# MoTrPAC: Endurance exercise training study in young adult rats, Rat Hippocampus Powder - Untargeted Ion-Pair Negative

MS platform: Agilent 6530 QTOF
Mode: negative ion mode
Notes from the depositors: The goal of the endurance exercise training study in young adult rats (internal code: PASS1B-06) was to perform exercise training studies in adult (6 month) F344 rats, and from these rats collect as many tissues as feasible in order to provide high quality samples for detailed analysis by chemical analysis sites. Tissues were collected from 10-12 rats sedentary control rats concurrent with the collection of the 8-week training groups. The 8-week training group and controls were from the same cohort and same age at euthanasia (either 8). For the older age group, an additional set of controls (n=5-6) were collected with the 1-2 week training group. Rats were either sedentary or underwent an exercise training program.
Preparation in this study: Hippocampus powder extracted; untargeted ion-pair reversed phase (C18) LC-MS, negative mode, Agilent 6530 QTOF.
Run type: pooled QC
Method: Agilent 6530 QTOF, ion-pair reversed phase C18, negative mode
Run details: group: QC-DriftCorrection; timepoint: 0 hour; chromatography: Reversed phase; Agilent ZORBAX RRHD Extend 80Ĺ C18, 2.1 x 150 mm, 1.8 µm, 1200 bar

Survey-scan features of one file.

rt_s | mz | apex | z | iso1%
876 | 1098.018 | 1.3e3 | - | -
876 | 1142.025 | 1.2e3 | - | -
876 | 952.006 | 1.2e3 | - | -
876 | 1064.011 | 1.1e3 | - | -
876 | 882.606 | 1.1e3 | - | -
877 | 906.000 | 3.9e3 | - | -
877 | 1160.930 | 2.1e3 | - | -
877 | 767.442 | 2.1e3 | - | -
877 | 901.253 | 1.9e3 | - | -
877 | 1106.015 | 1.5e3 | - | -
877 | 1124.025 | 1.5e3 | - | -
877 | 754.515 | 1.4e3 | - | -
877 | 1168.039 | 1.3e3 | - | -
877 | 602.329 | 1.3e3 | - | -
877 | 648.317 | 1.2e3 | - | -
877 | 773.194 | 1.2e3 | - | -
877 | 908.010 | 1.2e3 | - | -
877 | 1108.031 | 1.1e3 | 1 | 79
877 | 787.599 | 1.0e3 | - | -
877 | 100.933 | 9.9e2 | - | -
877 | 1127.016 | 9.8e2 | - | -
878 | 900.048 | 4.2e3 | 1 | 30
878 | 745.462 | 4.1e3 | - | -
878 | 389.308 | 4.0e3 | - | -
878 | 824.546 | 2.2e3 | - | -
878 | 985.222 | 2.0e3 | - | -
878 | 768.446 | 1.7e3 | - | -
878 | 1190.039 | 1.6e3 | - | -
878 | 512.311 | 1.6e3 | - | -
878 | 1198.046 | 1.5e3 | - | -
878 | 1084.016 | 1.5e3 | - | -
878 | 491.315 | 1.4e3 | - | -
878 | 515.291 | 1.3e3 | - | -
878 | 231.941 | 1.3e3 | - | -
878 | 1098.036 | 1.3e3 | - | -
878 | 1106.033 | 1.2e3 | - | -
878 | 1002.019 | 1.0e3 | 1 | 76
878 | 565.330 | 9.9e2 | - | -
879 | 489.359 | 2.3e3 | 1 | 36
879 | 816.274 | 2.0e3 | - | -
879 | 560.145 | 1.5e3 | - | -
879 | 688.217 | 1.5e3 | - | -
879 | 498.292 | 1.5e3 | - | -
879 | 1026.017 | 1.4e3 | - | -
879 | 727.633 | 1.2e3 | - | -
879 | 1066.032 | 1.2e3 | - | -
879 | 1072.021 | 1.1e3 | - | -
879 | 1188.027 | 1.1e3 | - | -
879 | 823.601 | 1.1e3 | - | -
879 | 728.590 | 1.0e3 | - | -
880 | 646.324 | 4.1e3 | 1 | 49
880 | 730.300 | 4.0e3 | 1 | 35
880 | 557.424 | 3.5e3 | 1 | 35
880 | 990.983 | 3.4e3 | - | -
880 | 494.330 | 3.1e3 | - | -
880 | 475.172 | 2.2e3 | - | -
880 | 501.340 | 2.1e3 | - | -
880 | 353.199 | 2.1e3 | - | -
880 | 478.145 | 2.0e3 | - | -
880 | 902.420 | 1.8e3 | - | -
880 | 568.355 | 1.7e3 | - | -
880 | 737.055 | 1.6e3 | - | -
880 | 506.199 | 1.5e3 | - | -
880 | 667.618 | 1.5e3 | - | -
880 | 735.411 | 1.5e3 | - | -
880 | 1162.017 | 1.3e3 | - | -
880 | 112.984 | 1.3e3 | - | -
880 | 1155.181 | 1.2e3 | - | -
880 | 475.332 | 1.2e3 | - | -
881 | 554.451 | 1.4e3 | - | -
881 | 1178.040 | 1.4e3 | - | -
881 | 1152.034 | 1.2e3 | - | -
881 | 483.121 | 1.1e3 | - | -
881 | 1014.026 | 1.1e3 | - | -
881 | 563.123 | 1.0e3 | - | -
881 | 1009.377 | 9.7e2 | - | -
882 | 1038.417 | 3.0e3 | - | -
882 | 580.342 | 1.7e3 | - | -
882 | 741.808 | 1.3e3 | - | -
882 | 813.243 | 1.2e3 | - | -
882 | 527.322 | 1.1e3 | - | -
882 | 557.288 | 1.0e3 | - | -
883 | 728.266 | 3.0e3 | - | -
883 | 1123.397 | 2.3e3 | 1 | 45
883 | 526.317 | 1.6e3 | - | -
883 | 497.316 | 1.4e3 | - | -
883 | 390.311 | 1.4e3 | - | -
883 | 668.626 | 1.4e3 | - | -
883 | 1006.014 | 1.2e3 | - | -
883 | 597.303 | 1.1e3 | - | -
884 | 529.294 | 2.0e3 | - | -
884 | 485.278 | 1.9e3 | - | -
884 | 528.473 | 1.5e3 | - | -
884 | 868.270 | 1.4e3 | - | -
884 | 725.288 | 1.4e3 | - | -
884 | 1088.029 | 1.1e3 | - | -
884 | 401.897 | 1.1e3 | - | -
884 | 472.337 | 1.1e3 | - | -
885 | 786.267 | 3.6e3 | 1 | 44
885 | 1129.148 | 3.5e3 | 1 | 38
885 | 914.067 | 3.4e3 | 1 | 36
885 | 783.292 | 3.4e3 | 1 | 53
885 | 470.262 | 2.2e3 | - | -
885 | 880.441 | 2.0e3 | - | -
885 | 1047.626 | 2.0e3 | 1 | 72
885 | 573.318 | 1.9e3 | - | -
885 | 672.248 | 1.9e3 | - | -
885 | 871.242 | 1.9e3 | - | -
885 | 554.297 | 1.8e3 | - | -
885 | 1100.105 | 1.5e3 | - | -
885 | 865.294 | 1.3e3 | - | -
885 | 633.278 | 1.2e3 | - | -
885 | 996.739 | 1.0e3 | - | -
885 | 571.853 | 9.6e2 | - | -
886 | 760.202 | 4.4e3 | 1 | 34
886 | 1050.601 | 3.9e3 | 1 | 49
886 | 845.180 | 3.2e3 | 1 | 46
886 | 494.295 | 3.0e3 | - | -
886 | 1094.628 | 2.8e3 | - | -
886 | 930.156 | 2.2e3 | - | -
886 | 667.625 | 1.9e3 | - | -
886 | 1159.518 | 1.8e3 | - | -
886 | 1015.133 | 1.8e3 | - | -
886 | 1091.651 | 1.5e3 | - | -
886 | 541.308 | 1.4e3 | - | -
886 | 1138.656 | 1.2e3 | - | -
887 | 640.248 | 4.2e3 | 1 | 38
887 | 393.259 | 3.5e3 | - | -
887 | 730.616 | 3.3e3 | - | -
887 | 522.302 | 3.3e3 | 1 | 36
887 | 1003.601 | 3.1e3 | 1 | 72
887 | 637.272 | 3.0e3 | - | -
887 | 253.216 | 2.6e3 | - | -
887 | 810.598 | 2.6e3 | - | -
887 | 916.439 | 2.3e3 | - | -
887 | 963.601 | 2.2e3 | 1 | 77
887 | 672.252 | 1.9e3 | - | -
887 | 1137.530 | 1.9e3 | - | -
887 | 894.456 | 1.9e3 | - | -
887 | 967.461 | 1.8e3 | - | -
887 | 785.490 | 1.7e3 | - | -
887 | 945.475 | 1.6e3 | 1 | 89
887 | 1185.082 | 1.2e3 | - | -
887 | 881.459 | 1.2e3 | - | -
887 | 413.327 | 9.7e2 | - | -
888 | 959.579 | 4.2e3 | 1 | 66
888 | 783.473 | 4.2e3 | 1 | 54
888 | 983.995 | 3.9e3 | - | -
888 | 654.302 | 3.9e3 | 1 | 35
888 | 739.446 | 3.6e3 | - | -
888 | 830.475 | 2.6e3 | - | -
888 | 966.583 | 2.2e3 | 1 | 71
888 | 489.365 | 2.0e3 | - | -
888 | 1010.611 | 1.7e3 | - | -
888 | 786.447 | 1.6e3 | - | -
888 | 935.986 | 1.2e3 | - | -
888 | 1062.011 | 1.2e3 | - | -
888 | 738.277 | 1.2e3 | - | -
888 | 799.217 | 1.1e3 | - | -
888 | 1130.024 | 1.1e3 | - | -
890 | 410.236 | 4.3e3 | - | -
890 | 878.533 | 3.6e3 | - | -
890 | 779.211 | 3.4e3 | - | -
890 | 922.559 | 3.1e3 | 1 | 55
890 | 570.331 | 3.0e3 | - | -
890 | 864.188 | 2.8e3 | - | -
890 | 616.250 | 2.7e3 | - | -
890 | 822.610 | 2.4e3 | 1 | 67
890 | 872.453 | 2.3e3 | - | -
890 | 669.297 | 2.1e3 | - | -
890 | 727.641 | 1.8e3 | - | -
890 | 607.283 | 1.7e3 | - | -
890 | 497.313 | 1.7e3 | - | -
890 | 957.431 | 1.5e3 | - | -
890 | 450.262 | 1.2e3 | - | -
890 | 695.418 | 1.1e3 | - | -
890 | 495.210 | 1.1e3 | - | -
890 | 542.304 | 1.0e3 | - | -
890 | 836.455 | 9.8e2 | - | -
891 | 557.384 | 4.0e3 | - | -
891 | 407.187 | 3.9e3 | - | -
891 | 868.518 | 3.8e3 | - | -
891 | 554.304 | 2.3e3 | - | -
891 | 673.358 | 2.2e3 | - | -
891 | 920.021 | 1.8e3 | 2 | 120
891 | 691.260 | 1.8e3 | - | -
891 | 949.165 | 1.7e3 | - | -
891 | 892.512 | 1.7e3 | - | -
891 | 787.609 | 1.4e3 | - | -
891 | 143.991 | 1.2e3 | - | -
891 | 882.616 | 1.2e3 | - | -
891 | 1174.962 | 1.1e3 | - | -
893 | 776.235 | 1.1e3 | - | -
894 | 130.936 | 1.5e3 | - | -
894 | 646.289 | 1.0e3 | - | -
896 | 495.297 | 1.2e3 | - | -
896 | 1061.944 | 9.8e2 | - | -
899 | 769.326 | 1.6e3 | - | -
900 | 570.287 | 4.1e3 | - | -
900 | 945.231 | 3.0e3 | - | -
